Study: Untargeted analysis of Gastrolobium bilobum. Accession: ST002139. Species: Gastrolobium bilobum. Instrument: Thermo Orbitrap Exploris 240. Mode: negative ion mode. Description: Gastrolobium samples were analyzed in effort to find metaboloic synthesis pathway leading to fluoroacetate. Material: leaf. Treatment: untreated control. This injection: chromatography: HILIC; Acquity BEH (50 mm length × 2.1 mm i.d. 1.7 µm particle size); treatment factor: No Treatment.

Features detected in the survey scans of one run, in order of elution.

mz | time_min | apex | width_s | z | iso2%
187.061 | 0.40 | 7.0e4 | 6 | - | -
249.153 | 0.40 | 6.3e4 | 1 | - | -
253.827 | 0.40 | 5.4e4 | 1 | - | -
301.863 | 0.40 | 4.9e4 | 1 | - | -
224.909 | 0.41 | 5.0e5 | 8 | - | -
212.885 | 0.41 | 3.8e5 | 1 | - | -
241.083 | 0.41 | 3.2e5 | 2 | - | -
213.883 | 0.41 | 2.1e5 | 1 | - | -
261.892 | 0.41 | 1.6e5 | 1 | - | -
292.896 | 0.41 | 1.1e5 | 2 | - | -
196.853 | 0.41 | 9.8e4 | 1 | - | -
207.066 | 0.41 | 8.0e4 | 2 | - | -
188.895 | 0.41 | 7.7e4 | 1 | - | -
383.847 | 0.41 | 7.1e4 | 1 | - | -
366.857 | 0.41 | 6.9e4 | 2 | - | -
197.852 | 0.41 | 5.5e4 | 1 | - | -
222.830 | 0.41 | 2.0e5 | 1 | - | -
168.887 | 0.41 | 1.6e5 | 2 | - | -
226.824 | 0.41 | 8.8e4 | 1 | - | -
225.870 | 0.41 | 8.1e4 | 2 | - | -
229.901 | 0.41 | 7.9e4 | 2 | - | -
170.884 | 0.41 | 6.7e4 | 1 | - | -
195.855 | 0.41 | 5.3e4 | 1 | - | -
282.841 | 0.41 | 2.1e5 | 1 | - | -
382.162 | 0.41 | 1.2e5 | 2 | - | -
221.875 | 0.41 | 5.2e5 | 7 | - | -
226.909 | 0.41 | 1.7e5 | 6 | - | -
231.037 | 0.41 | 1.3e5 | 1 | - | -
419.986 | 0.41 | 7.5e4 | 1 | - | -
284.838 | 0.42 | 1.8e5 | 2 | - | -
168.041 | 0.42 | 1.4e5 | 1 | - | -
237.886 | 0.42 | 1.1e5 | 4 | - | -
426.115 | 0.42 | 8.1e4 | 2 | - | -
246.895 | 0.42 | 3.8e5 | 6 | - | -
206.910 | 0.42 | 1.4e5 | 2 | - | -
66.010 | 0.42 | 1.0e5 | 1 | - | -
142.929 | 0.42 | 8.8e4 | 2 | - | -
252.916 | 0.42 | 8.6e4 | 7 | - | -
237.036 | 0.42 | 5.4e4 | 1 | - | -
276.868 | 0.42 | 5.5e5 | 6 | - | -
249.922 | 0.42 | 2.3e5 | 6 | - | -
402.838 | 0.42 | 9.0e4 | 1 | - | -
149.914 | 0.42 | 2.6e5 | 6 | - | -
161.082 | 0.42 | 2.5e5 | 2 | - | -
389.064 | 0.42 | 2.4e5 | 6 | - | -
75.009 | 0.42 | 9.0e4 | 2 | - | -
235.875 | 0.42 | 5.6e4 | 1 | - | -
231.943 | 0.42 | 5.7e5 | 7 | - | -
62.985 | 0.42 | 2.3e5 | 5 | - | -
332.895 | 0.42 | 1.6e5 | 7 | - | -
227.054 | 0.42 | 1.4e5 | 1 | - | -
290.070 | 0.42 | 1.2e5 | 7 | - | -
338.875 | 0.42 | 1.2e5 | 4 | - | -
339.985 | 0.42 | 1.0e5 | 1 | - | -
204.085 | 0.42 | 7.8e4 | 4 | - | -
226.870 | 0.42 | 7.2e4 | 3 | - | -
411.119 | 0.42 | 6.7e4 | 4 | - | -
231.883 | 0.43 | 9.1e4 | 2 | - | -
60.475 | 0.43 | 8.3e4 | 2 | - | -
276.989 | 0.43 | 8.1e4 | 1 | - | -
191.020 | 0.43 | 7.1e4 | 2 | - | -
282.902 | 0.43 | 4.6e5 | 6 | - | -
286.897 | 0.43 | 4.4e5 | 6 | - | -
278.865 | 0.43 | 1.6e5 | 6 | - | -
148.970 | 0.43 | 1.0e5 | 4 | - | -
219.919 | 0.43 | 7.5e4 | 2 | - | -
202.929 | 0.43 | 6.3e4 | 2 | - | -
267.910 | 0.43 | 6.0e4 | 1 | - | -
155.866 | 0.43 | 5.3e4 | 4 | - | -
193.911 | 0.43 | 1.5e5 | 6 | - | -
227.056 | 0.43 | 1.4e5 | 5 | - | -
261.875 | 0.43 | 1.4e5 | 4 | - | -
283.989 | 0.43 | 9.7e4 | 2 | - | -
310.860 | 0.43 | 6.8e4 | 3 | - | -
259.878 | 0.43 | 3.6e5 | 6 | - | -
260.897 | 0.43 | 2.3e5 | 2 | - | -
334.884 | 0.43 | 2.0e5 | 2 | - | -
159.919 | 0.43 | 1.7e5 | 6 | - | -
233.879 | 0.43 | 1.4e5 | 5 | - | -
204.932 | 0.43 | 1.2e5 | 4 | - | -
209.949 | 0.43 | 1.1e5 | 5 | - | -
343.922 | 0.43 | 8.4e4 | 2 | - | -
264.944 | 0.43 | 5.0e4 | 1 | - | -
63.993 | 0.44 | 4.2e5 | 6 | - | -
194.906 | 0.44 | 3.3e5 | 6 | 1 | -
169.021 | 0.44 | 1.5e5 | 5 | - | -
425.134 | 0.44 | 1.1e5 | 2 | - | -
251.890 | 0.44 | 9.1e4 | 2 | - | -
387.843 | 0.44 | 7.9e4 | 1 | - | -
201.906 | 0.44 | 7.5e4 | 3 | - | -
337.879 | 0.44 | 2.3e5 | 6 | - | -
159.887 | 0.44 | 1.9e5 | 5 | - | -
247.899 | 0.44 | 1.4e5 | 6 | - | -
103.921 | 0.44 | 1.4e5 | 4 | - | -
290.908 | 0.44 | 9.8e4 | 6 | - | -
234.856 | 0.44 | 8.5e4 | 7 | - | -
242.907 | 0.44 | 8.2e4 | 3 | - | -
320.073 | 0.44 | 7.9e4 | 2 | - | -
60.475 | 0.44 | 7.7e4 | 1 | - | -
258.902 | 0.44 | 1.3e5 | 5 | - | -
184.032 | 0.44 | 1.1e5 | 7 | - | -
297.153 | 0.44 | 8.5e4 | 1 | - | -
323.953 | 0.44 | 7.8e4 | 2 | - | -
68.002 | 0.44 | 1.3e5 | 10 | - | -
244.976 | 0.44 | 8.9e4 | 3 | - | -
396.151 | 0.45 | 1.2e5 | 2 | - | -
220.927 | 0.45 | 8.1e4 | 4 | - | -
244.904 | 0.45 | 7.9e4 | 6 | - | -
246.927 | 0.45 | 1.5e5 | 5 | - | -
365.849 | 0.45 | 1.2e5 | 2 | - | -
207.906 | 0.45 | 9.6e4 | 2 | - | -
296.935 | 0.45 | 7.9e4 | 1 | - | -
241.883 | 0.45 | 3.1e5 | 3 | - | -
263.016 | 0.45 | 1.4e5 | 4 | - | -
316.931 | 0.45 | 9.5e4 | 6 | - | -
211.921 | 0.45 | 7.3e4 | 6 | - | -
192.919 | 0.45 | 4.9e4 | 1 | - | -
304.087 | 0.45 | 3.1e5 | 2 | - | -
99.926 | 0.45 | 5.9e4 | 1 | - | -
93.008 | 0.46 | 5.1e5 | 10 | - | -
245.903 | 0.46 | 4.9e5 | 6 | - | -
273.095 | 0.46 | 1.5e5 | 2 | - | -
241.886 | 0.46 | 2.2e5 | 2 | - | -
247.918 | 0.46 | 3.0e5 | 7 | - | -
284.901 | 0.46 | 7.0e4 | 1 | - | -
212.911 | 0.46 | 5.0e4 | 1 | - | -
405.037 | 0.46 | 1.4e5 | 7 | - | -
177.909 | 0.46 | 1.1e5 | 6 | - | -
187.061 | 0.46 | 6.5e4 | 4 | - | -
186.906 | 0.47 | 1.6e5 | 6 | - | -
280.061 | 0.47 | 7.7e4 | 2 | - | -
321.167 | 0.47 | 5.7e4 | 2 | - | -
120.032 | 0.47 | 2.0e5 | 2 | - | -
269.906 | 0.47 | 1.5e5 | 3 | - | -
352.992 | 0.47 | 8.6e4 | 7 | - | -
384.940 | 0.47 | 5.1e4 | 4 | - | -
316.921 | 0.47 | 1.4e5 | 7 | - | -
281.042 | 0.47 | 8.7e4 | 1 | - | -
399.829 | 0.47 | 6.7e4 | 6 | - | -
278.068 | 0.47 | 1.4e5 | 2 | - | -
313.935 | 0.47 | 8.5e4 | 5 | - | -
236.953 | 0.48 | 8.4e4 | 4 | - | -
147.963 | 0.48 | 6.8e4 | 1 | - | -
204.085 | 0.48 | 6.6e4 | 4 | - | -
474.041 | 0.48 | 5.0e4 | 1 | - | -
162.914 | 0.48 | 3.9e5 | 6 | 1 | -
273.883 | 0.48 | 3.4e5 | 6 | - | -
246.864 | 0.48 | 9.3e4 | 3 | - | -
431.192 | 0.48 | 9.2e4 | 2 | - | -
435.188 | 0.48 | 8.5e4 | 2 | - | -
283.902 | 0.48 | 7.1e4 | 4 | - | -
201.077 | 0.48 | 6.8e4 | 5 | - | -
190.916 | 0.48 | 6.6e4 | 1 | - | -
216.884 | 0.48 | 6.1e4 | 3 | - | -
344.979 | 0.48 | 6.1e4 | 1 | - | -
224.953 | 0.48 | 5.9e4 | 8 | - | -
191.020 | 0.48 | 5.9e4 | 3 | - | -
299.892 | 0.48 | 1.5e5 | 2 | - | -
373.809 | 0.48 | 1.2e5 | 6 | - | -
227.059 | 0.48 | 1.2e5 | 2 | - | -
225.870 | 0.48 | 9.8e4 | 5 | - | -
348.869 | 0.48 | 7.1e4 | 3 | - | -
226.870 | 0.48 | 6.4e4 | 3 | - | -
387.844 | 0.48 | 5.7e4 | 1 | - | -
288.911 | 0.48 | 2.4e5 | 6 | - | -
385.848 | 0.48 | 1.6e5 | 7 | - | -
103.921 | 0.48 | 1.4e5 | 1 | - | -
394.172 | 0.48 | 1.0e5 | 2 | - | -
263.917 | 0.48 | 7.7e4 | 1 | - | -
389.798 | 0.48 | 7.3e4 | 3 | - | -
129.056 | 0.48 | 7.2e4 | 2 | - | -
382.839 | 0.49 | 2.3e5 | 6 | - | -
224.871 | 0.49 | 1.1e5 | 3 | - | -
333.899 | 0.49 | 8.8e4 | 4 | - | -
433.208 | 0.49 | 7.7e4 | 2 | - | -
202.929 | 0.49 | 7.6e4 | 3 | - | -
249.892 | 0.49 | 3.6e5 | 6 | - | -
115.921 | 0.49 | 1.8e5 | 6 | - | -
232.859 | 0.49 | 1.1e5 | 7 | - | -
188.904 | 0.49 | 9.7e4 | 6 | - | -
207.906 | 0.49 | 8.8e4 | 2 | - | -
163.929 | 0.49 | 7.8e4 | 6 | - | -
228.905 | 0.49 | 7.7e4 | 5 | - | -
253.889 | 0.49 | 6.6e4 | 1 | - | -
163.912 | 0.49 | 1.2e5 | 4 | - | -
146.970 | 0.49 | 8.2e4 | 1 | - | -
292.896 | 0.49 | 8.0e4 | 3 | - | -
279.928 | 0.49 | 7.4e4 | 6 | - | -
256.086 | 0.49 | 6.8e4 | 1 | - | -
195.912 | 0.49 | 5.9e4 | 2 | - | -
212.911 | 0.49 | 5.9e4 | 2 | - | -
369.871 | 0.49 | 5.7e4 | 3 | - | -
168.989 | 0.49 | 5.5e4 | 1 | - | -
266.912 | 0.49 | 1.9e5 | 5 | - | -
402.838 | 0.49 | 1.0e5 | 4 | - | -
420.151 | 0.49 | 7.9e4 | 1 | - | -
248.930 | 0.49 | 7.5e4 | 4 | - | -
119.908 | 0.49 | 6.9e4 | 5 | - | -
163.897 | 0.50 | 1.3e5 | 6 | - | -
231.883 | 0.50 | 9.1e4 | 2 | - | -
242.964 | 0.50 | 7.8e4 | 3 | - | -
136.892 | 0.50 | 2.1e5 | 7 | - | -
368.966 | 0.50 | 1.1e5 | 7 | - | -
197.907 | 0.50 | 8.1e4 | 6 | - | -
135.895 | 0.50 | 8.0e4 | 5 | - | -
428.845 | 0.50 | 6.9e4 | 1 | - | -
251.890 | 0.50 | 6.9e4 | 2 | - | -
510.111 | 0.50 | 5.4e4 | 1 | - | -
400.118 | 0.50 | 5.3e4 | 2 | - | -
287.089 | 0.50 | 3.6e5 | 2 | - | -
311.857 | 0.50 | 3.2e5 | 6 | - | -
158.993 | 0.50 | 8.6e4 | 2 | - | -
60.475 | 0.50 | 6.6e4 | 1 | - | -
180.888 | 0.50 | 5.1e4 | 5 | - | -
222.874 | 0.50 | 1.4e5 | 6 | - | -
243.883 | 0.50 | 9.8e4 | 1 | - | -
241.083 | 0.50 | 8.4e4 | 3 | - | -
417.873 | 0.50 | 6.1e4 | 2 | - | -
165.895 | 0.50 | 4.8e4 | 4 | - | -
134.895 | 0.51 | 5.5e5 | 7 | - | -
432.187 | 0.51 | 2.1e5 | 2 | - | -
387.843 | 0.51 | 6.2e4 | 1 | - | -
319.889 | 0.51 | 1.2e5 | 2 | - | -
231.924 | 0.51 | 5.2e4 | 1 | - | -
249.849 | 0.51 | 4.4e5 | 2 | - | -
316.909 | 0.51 | 9.0e4 | 14 | - | -
174.926 | 0.51 | 6.7e4 | 2 | - | -
223.872 | 0.51 | 4.0e5 | 7 | - | -
222.830 | 0.51 | 2.9e5 | 1 | - | -
251.846 | 0.51 | 2.5e5 | 7 | - | -
155.866 | 0.51 | 7.6e4 | 3 | - | -
195.855 | 0.51 | 7.1e4 | 1 | - | -
216.883 | 0.51 | 6.0e4 | 1 | - | -
226.824 | 0.52 | 9.6e4 | 1 | - | -
188.895 | 0.52 | 6.9e4 | 2 | - | -
101.941 | 0.52 | 5.1e4 | 5 | - | -
245.984 | 0.52 | 4.9e4 | 1 | - | -
224.827 | 0.52 | 2.7e5 | 1 | - | -
197.808 | 0.52 | 2.6e5 | 1 | - | -
213.883 | 0.52 | 1.8e5 | 3 | - | -
263.890 | 0.52 | 1.5e5 | 2 | - | -
199.805 | 0.52 | 1.1e5 | 1 | - | -
153.869 | 0.52 | 1.0e5 | 4 | - | -
197.852 | 0.52 | 7.5e4 | 2 | - | -
383.847 | 0.52 | 6.4e4 | 1 | - | -
195.811 | 0.52 | 1.9e5 | 1 | - | -
261.892 | 0.52 | 1.9e5 | 1 | - | -
299.866 | 0.52 | 1.5e5 | 1 | - | -
168.887 | 0.52 | 1.4e5 | 2 | - | -
215.881 | 0.52 | 1.3e5 | 2 | - | -
196.853 | 0.52 | 1.3e5 | 2 | - | -
229.901 | 0.52 | 1.3e5 | 4 | - | -
194.856 | 0.52 | 1.1e5 | 4 | - | -
292.896 | 0.52 | 8.2e4 | 1 | - | -
256.822 | 0.52 | 5.5e4 | 1 | - | -
258.819 | 0.52 | 5.4e4 | 2 | - | -
259.816 | 0.52 | 2.3e5 | 2 | - | -
297.869 | 0.52 | 1.6e5 | 1 | - | -
366.857 | 0.52 | 9.6e4 | 2 | - | -
301.863 | 0.52 | 6.5e4 | 1 | - | -
219.846 | 0.52 | 5.5e4 | 2 | - | -
207.837 | 0.52 | 4.9e4 | 1 | - | -
170.884 | 0.52 | 4.9e4 | 1 | - | -
417.213 | 0.53 | 8.9e4 | 2 | - | -
168.042 | 0.53 | 6.0e4 | 1 | - | -
231.081 | 0.53 | 5.9e4 | 2 | - | -
102.932 | 0.53 | 4.9e4 | 8 | - | -
124.984 | 0.53 | 4.3e5 | 3 | - | -
434.203 | 0.53 | 1.8e5 | 2 | - | -
304.104 | 0.53 | 9.8e4 | 3 | - | -
203.050 | 0.53 | 8.7e4 | 2 | - | -
244.976 | 0.53 | 4.9e4 | 2 | - | -
418.099 | 0.53 | 2.2e5 | 2 | 1 | -
356.172 | 0.53 | 4.9e4 | 4 | - | -
197.890 | 0.54 | 1.3e5 | 21 | - | -
116.035 | 0.54 | 6.8e4 | 2 | - | -
355.103 | 0.54 | 1.1e5 | 2 | 1 | -
145.051 | 0.54 | 2.3e5 | 2 | - | -
129.936 | 0.54 | 1.7e5 | 6 | - | -
191.855 | 0.54 | 1.5e5 | 6 | - | -
241.108 | 0.54 | 4.9e4 | 3 | - | -
231.944 | 0.55 | 8.5e4 | 2 | - | -
302.088 | 0.55 | 8.4e4 | 2 | - | -
239.093 | 0.55 | 1.7e5 | 2 | 1 | -
99.045 | 0.55 | 5.4e4 | 3 | - | -
275.906 | 0.55 | 8.9e4 | 8 | - | -
185.866 | 0.55 | 8.4e4 | 5 | - | -
432.196 | 0.55 | 6.4e4 | 2 | - | -
146.922 | 0.55 | 5.5e4 | 4 | - | -
357.098 | 0.56 | 2.6e5 | 4 | 1 | -
431.192 | 0.56 | 2.4e5 | 3 | - | -
175.981 | 0.56 | 9.6e4 | 5 | - | -
213.880 | 0.56 | 6.5e4 | 3 | - | -
499.180 | 0.56 | 6.5e4 | 2 | - | -
141.868 | 0.56 | 5.3e4 | 3 | - | -
93.008 | 0.57 | 3.6e5 | 1 | - | -
421.164 | 0.57 | 8.3e4 | 4 | 1 | -
151.007 | 0.57 | 7.3e4 | 2 | - | -
396.151 | 0.58 | 6.8e4 | 3 | - | -
93.008 | 0.58 | 4.0e5 | 1 | - | -
447.134 | 0.58 | 5.6e4 | 5 | - | -
389.135 | 0.58 | 9.1e4 | 5 | - | -
189.932 | 0.58 | 8.3e4 | 6 | - | -
273.095 | 0.58 | 5.5e4 | 3 | - | -
339.200 | 0.58 | 4.8e4 | 2 | - | -
129.976 | 0.58 | 1.6e5 | 26 | - | -
143.035 | 0.58 | 5.2e4 | 4 | - | -
173.046 | 0.59 | 1.6e5 | 2 | - | -
253.031 | 0.59 | 8.3e4 | 2 | - | -
189.077 | 0.59 | 6.6e4 | 2 | - | -
168.989 | 0.59 | 5.7e4 | 13 | - | -
161.046 | 0.59 | 1.1e5 | 3 | - | -
344.979 | 0.59 | 7.9e4 | 16 | - | -
173.082 | 0.59 | 6.4e4 | 3 | - | -
386.841 | 0.59 | 5.8e4 | 4 | - | -
362.875 | 0.59 | 5.8e4 | 15 | - | -
87.009 | 0.59 | 5.5e4 | 8 | - | -
218.046 | 0.59 | 5.1e4 | 2 | - | -
163.040 | 0.59 | 5.8e4 | 2 | - | -
221.964 | 0.59 | 5.4e4 | 2 | - | -
190.965 | 0.59 | 2.3e5 | 2 | - | -
118.993 | 0.59 | 2.2e5 | 15 | - | -
191.073 | 0.59 | 1.9e5 | 1 | - | -
201.958 | 0.59 | 1.9e5 | 2 | - | -
185.963 | 0.59 | 1.6e5 | 2 | - | -
248.960 | 0.59 | 5.3e4 | 23 | - | -
173.963 | 0.60 | 4.3e5 | 2 | - | -
247.963 | 0.60 | 3.8e5 | 2 | - | -
229.937 | 0.60 | 3.4e5 | 16 | - | -
247.999 | 0.60 | 2.8e5 | 1 | 1 | -
157.968 | 0.60 | 2.5e5 | 2 | - | -
171.066 | 0.60 | 2.0e5 | 5 | - | -
311.169 | 0.60 | 1.6e5 | 4 | 1 | -
217.108 | 0.60 | 1.2e5 | 2 | - | -
325.184 | 0.60 | 1.2e5 | 18 | - | -
68.996 | 0.60 | 1.1e5 | 5 | - | -
390.870 | 0.60 | 9.4e4 | 26 | - | -
188.933 | 0.60 | 8.9e4 | 25 | - | -
249.942 | 0.60 | 7.3e4 | 5 | - | -
102.957 | 0.60 | 6.6e4 | 5 | - | -
82.972 | 0.60 | 6.1e4 | 5 | - | -
88.004 | 0.60 | 5.9e4 | 4 | - | -
157.012 | 0.60 | 4.8e4 | 2 | - | -
185.082 | 0.60 | 3.7e5 | 3 | 1 | -
233.930 | 0.60 | 1.9e5 | 17 | - | -
129.056 | 0.60 | 1.6e5 | 3 | - | -
290.063 | 0.60 | 1.4e5 | 2 | - | -
297.153 | 0.60 | 8.8e4 | 4 | - | -
201.077 | 0.60 | 7.2e4 | 2 | - | -
293.176 | 0.60 | 7.0e4 | 4 | - | -
336.859 | 0.60 | 5.8e4 | 4 | - | -
129.019 | 0.60 | 1.0e5 | 2 | - | -
68.002 | 0.60 | 9.6e4 | 2 | - | -
335.891 | 0.60 | 7.1e4 | 4 | - | -
423.179 | 0.60 | 1.3e5 | 3 | - | -
245.984 | 0.60 | 1.2e5 | 2 | 1 | -
404.120 | 0.60 | 1.0e5 | 2 | - | -
188.942 | 0.60 | 7.9e4 | 12 | - | -
136.863 | 0.60 | 6.5e4 | 16 | - | -
387.130 | 0.60 | 6.5e4 | 1 | - | -
144.992 | 0.60 | 5.7e4 | 2 | - | -
425.176 | 0.60 | 5.3e4 | 2 | - | -
188.950 | 0.61 | 1.9e5 | 2 | - | -
318.980 | 0.61 | 9.3e4 | 16 | - | -
99.926 | 0.61 | 8.5e4 | 10 | - | -
57.976 | 0.61 | 6.0e4 | 4 | - | -
450.198 | 0.61 | 5.7e5 | 3 | 1 | -
89.024 | 0.61 | 3.7e5 | 5 | - | -
388.089 | 0.61 | 2.5e5 | 3 | 1 | -
258.916 | 0.61 | 1.7e5 | 25 | - | -
433.208 | 0.61 | 3.9e5 | 3 | 1 | -
171.947 | 0.61 | 1.3e5 | 3 | - | -
325.093 | 0.61 | 6.0e4 | 2 | - | -
349.867 | 0.61 | 6.9e4 | 5 | - | -
118.924 | 0.61 | 5.7e4 | 13 | - | -
181.995 | 0.61 | 5.0e4 | 3 | - | -
300.109 | 0.62 | 6.3e4 | 2 | - | -
361.070 | 0.62 | 4.7e4 | 3 | - | -
231.081 | 0.62 | 6.3e4 | 3 | - | -
296.100 | 0.62 | 4.7e5 | 7 | - | -
233.937 | 0.62 | 1.1e5 | 16 | - | -
507.114 | 0.62 | 5.8e4 | 2 | - | -
286.071 | 0.63 | 1.9e5 | 7 | - | -
313.090 | 0.63 | 1.2e5 | 3 | - | -
132.868 | 0.63 | 1.5e5 | 10 | - | -
203.937 | 0.63 | 5.3e4 | 5 | - | -
134.865 | 0.63 | 1.2e5 | 29 | - | -
153.019 | 0.63 | 1.1e5 | 4 | - | -
152.012 | 0.64 | 1.1e5 | 3 | - | -
136.892 | 0.64 | 6.1e4 | 20 | - | -
174.059 | 0.64 | 1.6e5 | 10 | - | -
215.056 | 0.64 | 1.5e5 | 3 | - | -
129.936 | 0.64 | 1.4e5 | 4 | - | -
299.919 | 0.64 | 1.1e5 | 25 | - | -
93.008 | 0.65 | 3.4e5 | 1 | - | -
197.963 | 0.65 | 1.9e5 | 15 | - | -
102.020 | 0.65 | 7.1e4 | 3 | - | -
170.871 | 0.65 | 6.4e4 | 12 | - | -
377.182 | 0.65 | 5.7e4 | 3 | - | -
177.903 | 0.65 | 5.7e4 | 14 | - | -
